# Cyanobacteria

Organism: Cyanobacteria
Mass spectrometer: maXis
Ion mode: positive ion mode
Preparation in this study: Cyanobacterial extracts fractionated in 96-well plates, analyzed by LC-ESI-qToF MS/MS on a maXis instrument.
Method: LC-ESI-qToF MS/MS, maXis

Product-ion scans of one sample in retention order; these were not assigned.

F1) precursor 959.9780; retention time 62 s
645.384	6
679.960	6
726.682	5
732.865	8
800.754	6
818.582	5
825.979	5
852.600	5
877.478	5
914.562	7
958.002	8
959.966	100

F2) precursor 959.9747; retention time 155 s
319.872	11
503.163	6
606.258	7
676.242	7
770.872	7
778.728	6
841.633	6
851.065	7
958.004	5
959.965	100

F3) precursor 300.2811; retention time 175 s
132.995	5
140.146	10
141.143	5
152.084	6
193.086	5
201.044	5
217.084	6
219.101	5
223.095	16
223.131	6
224.108	6
235.100	5
240.995	5
241.037	6
257.247	12
258.229	8
260.248	6
261.235	5
263.027	6
263.736	5
297.033	5
300.277	100

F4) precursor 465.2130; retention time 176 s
133.981	10
199.153	9
211.041	11
215.070	10
223.094	12
234.077	11
246.132	10
250.066	9
256.075	11
311.154	10
324.140	12
334.130	12
335.145	13
371.146	9
387.001	10
387.132	10
389.095	10
389.156	14
390.923	9
407.159	9
463.193	25
465.209	100

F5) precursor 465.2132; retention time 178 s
95.047	8
167.067	8
237.104	9
241.090	7
267.116	7
285.966	8
292.128	8
318.143	7
321.133	10
333.130	28
363.139	7
391.178	10
412.286	22
419.173	10
419.201	9
426.212	8
430.293	17
447.205	17
449.217	9
462.215	8
463.192	27
465.209	100

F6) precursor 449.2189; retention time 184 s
101.024	5
143.064	4
165.018	5
189.069	4
205.090	4
211.097	5
267.113	4
291.122	11
296.097	5
317.133	13
319.147	5
377.186	4
391.163	5
403.175	8
412.283	8
413.290	5
431.198	9
432.215	6
447.150	5
447.197	66
447.299	4
449.215	100

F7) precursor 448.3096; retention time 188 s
144.040	36
151.050	37
151.075	40
167.064	81
209.076	62
275.089	53
277.093	38
305.136	43
317.136	43
331.183	38
347.144	38
356.147	36
382.087	39
403.171	100
403.198	48
412.285	76
415.217	36
427.141	36
429.188	68
430.290	69
431.204	72
445.183	61

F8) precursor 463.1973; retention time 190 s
119.085	8
157.100	8
158.079	8
159.111	8
183.119	8
209.079	9
223.094	8
225.169	7
227.144	11
295.237	9
319.243	15
333.128	9
337.250	10
412.284	100
413.282	12
417.147	10
419.164	7
430.293	38
431.297	9
448.308	13
461.171	9
463.192	23

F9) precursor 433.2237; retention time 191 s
214.918	7
228.075	7
229.092	8
232.099	8
233.122	8
247.147	7
254.990	8
257.130	7
293.145	7
299.123	10
301.138	13
353.257	7
364.337	8
387.175	17
388.175	8
393.959	8
412.290	9
413.187	7
415.211	10
416.209	9
431.203	45
433.219	100

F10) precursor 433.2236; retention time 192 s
73.994	6
105.072	6
143.067	6
193.084	6
201.104	6
203.116	8
207.021	6
234.126	16
236.091	6
251.061	9
253.112	7
271.131	9
338.141	6
357.167	8
387.177	10
388.183	9
413.188	7
415.211	7
417.226	10
418.229	9
431.202	77
433.220	100

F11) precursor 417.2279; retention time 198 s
133.984	7
135.076	8
163.083	9
175.148	8
196.103	7
215.009	11
219.099	10
223.056	7
240.108	8
250.094	10
260.065	8
272.083	9
294.025	10
348.180	8
351.046	9
351.132	7
356.188	7
358.125	9
387.323	7
409.154	7
415.208	72
417.225	100

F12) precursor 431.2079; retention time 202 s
149.095	20
152.057	18
161.059	18
163.002	19
178.100	18
208.984	18
245.083	34
261.113	18
266.115	21
291.122	27
299.124	67
305.183	18
324.011	20
326.891	19
335.096	19
385.162	50
386.170	29
387.169	35
400.221	18
415.200	37
429.193	61
431.204	100

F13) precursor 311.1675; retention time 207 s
101.007	9
134.978	7
135.075	7
145.104	8
151.040	8
163.065	7
163.101	6
179.076	8
185.091	8
187.082	8
203.056	8
210.079	6
217.086	6
233.115	100
233.160	7
234.114	21
238.046	7
243.106	9
273.185	7
291.093	7
293.136	12
294.923	7

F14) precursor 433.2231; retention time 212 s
181.087	9
219.098	10
233.115	26
234.123	13
243.072	10
299.128	13
329.126	12
331.147	13
342.193	10
345.165	9
346.666	9
377.193	12
385.159	31
387.172	12
388.175	11
389.195	21
413.192	11
415.213	10
417.233	10
431.202	46
431.292	9
433.218	100

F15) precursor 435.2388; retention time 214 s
123.045	12
131.088	7
175.053	7
219.096	9
233.099	7
247.090	10
301.140	9
303.152	10
329.139	8
336.153	7
342.176	8
375.171	11
387.183	12
387.217	9
388.177	8
389.187	23
390.198	9
417.228	18
419.245	9
432.202	8
433.218	59
435.235	100

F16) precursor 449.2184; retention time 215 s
168.088	13
201.090	12
219.102	28
239.088	14
271.094	16
279.121	16
287.125	24
291.124	14
317.136	48
318.143	15
403.174	40
404.166	18
410.875	13
415.204	17
416.221	18
429.186	25
429.271	15
433.217	20
446.205	16
447.194	65
447.254	16
449.213	100

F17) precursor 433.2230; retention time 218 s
223.090	13
233.110	11
234.126	9
253.128	9
273.145	10
289.101	10
291.117	14
299.125	12
301.138	12
330.139	12
331.150	19
357.163	8
359.142	14
362.216	9
373.232	9
385.164	27
387.174	9
390.191	8
413.188	10
417.224	13
431.204	59
433.220	100

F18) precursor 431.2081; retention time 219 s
201.065	31
210.088	29
220.108	29
259.145	30
263.088	29
263.123	38
275.132	33
287.125	28
301.140	33
304.162	29
329.136	30
330.147	49
345.175	36
359.153	36
385.160	100
387.181	48
388.176	33
389.185	55
413.190	53
413.780	31
415.208	41
429.191	66

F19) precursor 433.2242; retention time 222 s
203.108	13
207.098	14
259.131	18
277.139	15
287.130	45
288.128	28
300.128	15
303.154	25
329.135	67
330.142	76
331.152	55
332.148	17
336.149	14
345.163	13
385.161	46
387.176	29
389.194	21
391.190	14
415.209	22
417.227	37
418.231	17
431.200	100

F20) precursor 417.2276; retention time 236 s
119.086	5
174.056	5
178.094	9
182.098	7
234.120	5
252.128	5
262.923	5
289.917	5
302.927	5
329.187	5
343.150	12
347.282	6
362.879	5
371.182	17
372.178	8
374.192	9
399.218	5
400.213	5
401.277	5
414.198	14
415.209	100
417.224	92

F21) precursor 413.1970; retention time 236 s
119.088	10
138.071	13
143.082	12
144.992	10
145.061	10
149.095	11
163.119	11
178.110	10
181.084	13
217.083	10
230.930	11
237.138	11
243.181	11
295.211	11
302.190	10
319.225	11
333.176	12
345.179	11
369.163	22
371.186	19
394.259	10
413.194	100

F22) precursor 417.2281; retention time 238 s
189.082	5
191.152	7
195.099	7
211.090	6
225.987	6
229.116	6
231.102	5
244.112	6
260.101	6
313.148	6
319.153	6
343.154	9
344.153	5
357.278	6
370.218	6
371.181	19
372.187	8
399.219	6
413.194	9
414.196	10
415.209	100
417.223	73

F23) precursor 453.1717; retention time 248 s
134.069	9
167.062	9
179.068	15
195.101	8
237.140	7
242.074	8
253.062	9
277.156	11
314.961	8
332.086	8
341.918	8
357.214	9
360.260	8
374.019	10
375.221	8
378.970	10
381.193	9
412.821	10
413.869	8
413.974	8
451.224	15
453.168	100

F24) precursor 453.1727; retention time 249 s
132.990	8
188.984	8
189.020	7
206.091	6
213.093	6
214.073	7
215.134	8
220.117	7
239.094	7
252.910	6
263.120	7
265.110	7
296.200	6
313.226	7
326.081	9
353.953	7
370.881	8
372.147	6
378.846	6
381.395	7
451.226	12
453.166	100

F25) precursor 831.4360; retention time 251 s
167.072	7
245.130	8
291.125	7
305.128	7
312.071	8
375.931	8
399.206	8
413.193	6
415.204	8
417.225	17
418.233	7
419.223	7
437.192	100
438.198	41
439.206	12
440.197	7
440.251	7
595.957	7
693.493	8
740.758	7
746.679	7
827.950	7

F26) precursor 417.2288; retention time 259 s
178.096	13
205.084	12
219.132	16
245.115	8
259.127	14
285.144	21
291.121	9
300.166	8
331.155	24
333.163	9
343.152	11
345.166	17
350.898	8
355.215	11
370.181	12
371.181	20
372.842	8
373.202	11
399.215	11
401.224	18
415.207	59
417.224	100

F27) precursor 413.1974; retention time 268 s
107.083	18
115.076	20
167.075	20
191.022	19
194.990	23
217.156	21
219.099	32
233.119	21
237.062	19
282.115	19
293.207	21
318.063	20
320.118	24
321.151	24
331.152	31
335.125	22
349.251	23
369.168	29
377.368	23
388.899	19
389.303	22
413.192	100

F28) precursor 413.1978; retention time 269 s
119.085	32
151.072	19
167.074	14
178.095	21
189.022	16
197.083	15
210.030	15
212.086	15
219.099	17
243.104	13
255.000	14
284.171	16
289.118	15
290.897	16
324.233	17
336.138	15
342.912	17
343.082	15
385.203	16
387.871	17
411.399	16
413.192	100

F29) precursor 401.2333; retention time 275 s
143.083	9
151.072	9
162.966	8
181.117	10
193.122	9
200.098	9
213.087	8
222.159	9
240.880	9
262.150	11
272.879	10
302.166	9
317.132	9
327.158	10
329.165	9
331.886	12
353.751	9
357.173	10
381.380	10
399.213	55
399.302	17
401.231	100

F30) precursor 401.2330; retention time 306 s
105.077	6
129.049	6
164.926	6
174.028	6
217.124	5
218.119	6
234.967	6
237.135	6
261.161	7
312.909	7
313.181	6
315.159	6
319.154	6
323.087	6
339.830	6
341.176	6
345.034	6
362.910	5
363.221	7
378.924	6
399.214	38
401.230	100

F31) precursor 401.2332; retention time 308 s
135.048	5
167.907	4
207.101	4
232.927	5
237.108	4
247.132	4
260.949	5
282.921	6
305.121	5
319.203	4
339.209	6
344.872	5
350.897	5
354.343	6
355.137	5
358.306	5
361.217	5
362.894	5
373.042	5
398.272	5
399.211	39
401.229	100

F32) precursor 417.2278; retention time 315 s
205.079	13
218.129	15
219.100	18
221.095	9
223.115	10
245.113	23
247.131	12
248.139	14
274.113	10
315.157	17
331.146	23
342.164	11
343.154	31
371.189	29
373.196	10
382.956	10
396.975	10
399.218	25
400.222	14
401.223	15
415.206	49
417.225	100

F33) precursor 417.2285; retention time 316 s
147.043	11
180.078	11
205.082	12
219.103	9
223.092	9
245.115	17
247.132	7
288.148	6
288.898	7
301.131	6
302.889	9
306.900	6
315.153	10
331.152	18
340.212	6
340.385	6
343.150	11
363.232	6
371.182	33
399.213	11
415.208	27
417.224	100

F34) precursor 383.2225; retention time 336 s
138.067	6
155.106	7
166.998	7
179.137	6
226.059	6
233.192	5
234.169	6
245.115	6
259.087	6
295.180	7
297.180	7
301.067	5
304.933	5
325.913	6
333.197	8
347.258	6
355.156	5
366.284	6
369.090	6
381.186	7
381.260	6
383.220	100

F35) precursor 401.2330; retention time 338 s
167.072	5
179.064	7
207.094	7
219.097	11
229.116	8
230.126	6
270.156	5
274.152	10
286.151	5
286.892	5
294.203	5
315.042	5
315.154	6
316.188	5
346.248	5
355.189	8
365.211	5
379.129	6
383.216	10
384.225	5
399.214	36
401.229	100

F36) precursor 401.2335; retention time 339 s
178.097	12
179.070	9
189.089	5
207.096	5
210.088	6
219.098	31
229.119	7
245.118	5
269.151	7
273.147	10
275.988	6
277.153	6
303.155	8
307.880	5
315.155	8
355.186	16
359.143	5
374.894	7
383.215	12
384.255	5
399.211	50
401.228	100

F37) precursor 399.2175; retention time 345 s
69.055	3
213.134	3
217.118	3
219.094	9
229.117	3
234.123	5
237.095	3
259.135	7
267.134	6
269.156	4
280.109	3
312.177	4
313.179	5
315.161	4
315.189	5
317.171	3
322.126	4
353.169	6
355.192	4
384.254	3
387.056	4
399.214	100

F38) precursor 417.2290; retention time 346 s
179.067	16
199.071	18
207.102	17
219.099	100
220.100	19
245.113	33
246.118	15
259.131	97
260.131	15
273.148	19
285.146	36
289.145	16
313.178	22
315.158	23
331.150	18
353.173	23
354.182	14
371.183	100
372.184	27
383.222	18
415.213	16
417.223	65

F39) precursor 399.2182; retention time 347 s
105.079	4
166.931	5
179.068	5
198.073	4
216.119	4
219.098	12
236.134	4
255.178	5
259.124	4
267.135	10
271.132	4
273.143	5
283.162	5
295.108	4
310.989	5
311.102	4
314.181	4
315.160	6
353.163	5
367.199	4
368.864	5
399.213	100

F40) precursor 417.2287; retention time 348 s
167.068	21
177.085	13
178.098	17
179.067	20
180.069	14
199.071	14
219.100	43
239.102	14
245.117	22
246.119	16
259.129	82
260.134	14
285.144	58
313.181	19
315.158	28
331.151	18
353.174	19
371.182	100
372.190	28
383.218	20
415.195	20
417.225	54

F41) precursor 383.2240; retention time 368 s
135.078	22
137.107	20
151.031	22
156.064	22
184.883	27
219.141	23
223.139	25
241.167	31
289.122	20
293.180	27
305.211	23
318.233	21
336.839	21
339.302	30
347.218	26
362.148	27
363.254	20
364.253	21
367.222	29
381.170	30
381.201	32
383.221	100

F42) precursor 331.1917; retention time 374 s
122.030	6
132.088	5
153.054	9
181.106	5
191.066	5
192.115	6
203.107	8
204.112	7
227.139	19
237.157	5
244.140	7
259.122	6
273.145	17
274.176	6
283.199	8
285.146	100
286.152	12
291.037	7
313.177	10
314.194	5
315.192	5
329.216	8

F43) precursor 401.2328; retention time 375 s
218.125	9
219.104	11
229.121	10
259.131	16
273.144	7
283.262	29
299.158	10
314.186	7
315.157	13
329.172	13
343.201	7
346.159	11
353.171	9
354.179	7
355.188	46
356.195	11
357.188	8
361.043	8
384.224	11
385.226	10
399.214	73
401.230	100

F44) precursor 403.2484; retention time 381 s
195.099	6
209.892	6
219.102	13
229.115	6
231.139	6
233.126	5
259.131	10
260.126	6
260.152	5
269.162	6
274.154	6
283.263	6
303.163	5
315.155	14
317.190	6
343.230	6
355.185	34
356.190	18
383.217	6
385.269	6
401.227	59
403.244	100

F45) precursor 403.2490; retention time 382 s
131.081	6
163.058	7
167.068	6
181.090	7
188.120	7
207.097	10
214.099	7
219.099	10
234.127	6
265.148	8
274.151	8
277.171	6
285.150	7
291.157	7
291.189	6
315.156	19
329.172	6
355.189	31
383.214	8
385.229	8
401.230	53
403.245	100

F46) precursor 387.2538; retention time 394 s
100.078	6
135.113	5
140.052	5
150.100	7
161.137	7
228.030	9
230.945	5
237.151	5
240.145	6
269.915	5
272.935	6
290.901	8
301.144	6
344.207	5
344.240	8
348.155	6
384.196	7
384.224	5
385.233	21
387.251	100

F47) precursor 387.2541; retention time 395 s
119.093	7
223.083	8
245.895	7
249.076	8
250.936	7
260.933	8
262.192	7
301.115	7
303.139	8
327.233	7
330.250	7
330.974	7
348.188	6
348.214	7
354.002	7
358.902	6
370.897	7
381.897	7
384.227	15
385.234	100
385.355	7
387.251	95

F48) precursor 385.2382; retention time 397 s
165.861	6
179.964	5
222.113	5
237.095	6
248.144	7
267.930	9
289.165	7
301.159	7
302.142	6
313.103	8
319.012	6
323.199	8
331.220	7
348.195	8
353.253	9
354.410	6
383.100	7
383.216	27
385.234	100

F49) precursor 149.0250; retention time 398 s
105.070	6
110.005	5
115.061	4
116.003	7
121.028	21
122.032	11
123.965	6
130.007	7
132.003	5
133.073	6
135.006	8
147.080	5
149.023	100

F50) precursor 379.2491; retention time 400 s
117.075	5
131.047	5
131.085	5
135.083	6
137.061	8
145.124	6
163.076	5
173.094	7
175.114	5
193.102	5
204.959	6
211.168	5
277.143	5
282.155	5
291.161	11
297.211	5
298.874	5
301.141	100
302.146	14
343.243	6
377.186	6
379.250	9

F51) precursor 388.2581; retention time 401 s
131.083	15
132.090	13
146.988	12
147.114	12
149.034	25
167.029	11
199.142	12
223.086	13
224.059	12
225.070	15
234.144	12
237.092	12
270.870	14
285.004	12
330.036	15
351.867	11
367.871	13
369.090	16
385.234	29
385.290	13
386.236	39
388.253	100

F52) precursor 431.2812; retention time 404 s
95.075	5
128.063	5
186.000	5
211.153	5
211.952	5
219.099	6
220.111	5
226.955	18
228.047	5
258.943	5
261.100	5
261.148	7
289.968	6
300.166	6
301.969	7
302.090	6
311.302	5
339.119	5
342.227	5
383.131	5
429.258	8
431.276	100

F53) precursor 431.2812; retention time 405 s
119.078	3
143.086	3
151.072	3
158.961	3
186.098	4
211.058	3
215.140	3
226.950	8
233.125	3
290.887	3
334.211	4
344.399	4
364.835	4
367.966	3
386.121	4
386.172	3
390.923	4
408.208	3
425.839	4
429.214	4
429.246	5
431.277	100

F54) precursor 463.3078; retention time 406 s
135.062	6
155.070	6
220.111	6
222.115	6
240.951	6
277.007	5
307.182	6
315.184	5
323.102	6
332.167	7
337.169	6
370.897	6
377.158	5
387.182	5
393.209	6
399.231	6
427.850	7
430.212	6
439.225	5
460.303	5
461.231	14
463.302	100

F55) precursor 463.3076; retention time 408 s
112.050	6
128.957	4
137.030	5
171.058	3
222.180	5
230.912	4
267.110	4
282.901	4
283.132	4
295.115	3
298.138	3
307.182	4
371.096	4
377.159	7
381.178	4
385.824	4
387.135	4
401.253	4
403.001	4
432.485	3
461.230	5
463.304	100

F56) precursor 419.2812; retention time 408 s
129.070	10
175.051	10
204.133	10
232.138	11
233.114	20
234.123	10
269.058	10
275.124	14
279.118	9
280.163	9
303.146	12
307.332	13
313.182	20
315.148	11
317.882	10
331.162	9
332.155	11
344.868	9
378.184	13
380.172	10
385.236	11
419.278	100

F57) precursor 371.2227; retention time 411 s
133.103	5
161.061	5
161.097	5
187.115	5
205.055	4
212.060	5
228.120	6
247.974	5
265.074	4
269.114	5
283.866	5
301.142	10
301.215	4
309.219	4
320.920	4
327.125	4
331.227	4
335.916	6
342.186	6
349.936	4
353.235	5
371.219	100

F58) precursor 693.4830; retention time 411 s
193.028	11
220.939	10
226.960	9
291.118	8
301.138	14
302.144	8
314.188	7
317.212	9
319.218	8
343.185	9
360.888	10
369.139	11
385.234	9
401.265	9
403.253	8
412.243	10
419.179	26
419.242	8
537.799	10
592.867	9
598.711	10
693.474	100

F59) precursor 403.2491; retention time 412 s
159.080	6
167.062	6
190.099	6
207.007	6
210.134	8
220.105	6
246.116	13
261.042	6
271.167	7
272.172	6
279.073	6
285.149	6
287.769	6
288.942	6
315.159	31
316.209	6
327.156	8
369.893	6
376.916	6
385.236	7
401.229	52
403.247	100

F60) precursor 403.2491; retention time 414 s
159.047	7
159.082	8
179.063	7
179.111	8
216.075	8
219.102	14
229.119	10
231.134	11
275.120	14
301.150	7
303.150	14
313.147	10
315.155	20
328.172	8
334.928	8
381.147	7
382.119	7
383.244	11
400.147	8
401.050	8
401.231	82
403.246	100

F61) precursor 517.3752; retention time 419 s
140.074	6
157.100	8
158.967	7
159.047	6
213.052	6
242.058	5
291.179	7
317.120	7
319.218	7
339.200	6
355.978	7
360.098	6
376.352	9
391.679	6
432.903	5
433.193	7
452.805	6
457.204	6
479.065	7
515.258	6
515.364	7
517.369	100

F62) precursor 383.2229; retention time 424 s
94.070	2
107.081	2
139.074	2
171.118	1
184.124	2
190.171	2
203.097	2
218.852	2
247.129	2
256.158	2
261.873	2
294.903	2
301.144	2
301.211	1
312.029	2
316.974	2
339.255	2
339.332	1
360.888	2
363.259	1
381.287	3
383.220	100

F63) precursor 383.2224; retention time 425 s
147.068	5
158.112	5
159.115	5
217.057	4
233.113	5
234.120	7
242.157	6
247.899	4
264.051	5
269.944	6
270.307	5
289.223	5
331.212	5
339.251	5
339.281	4
354.980	8
360.132	5
363.297	6
365.204	5
367.203	5
381.199	5
383.219	100
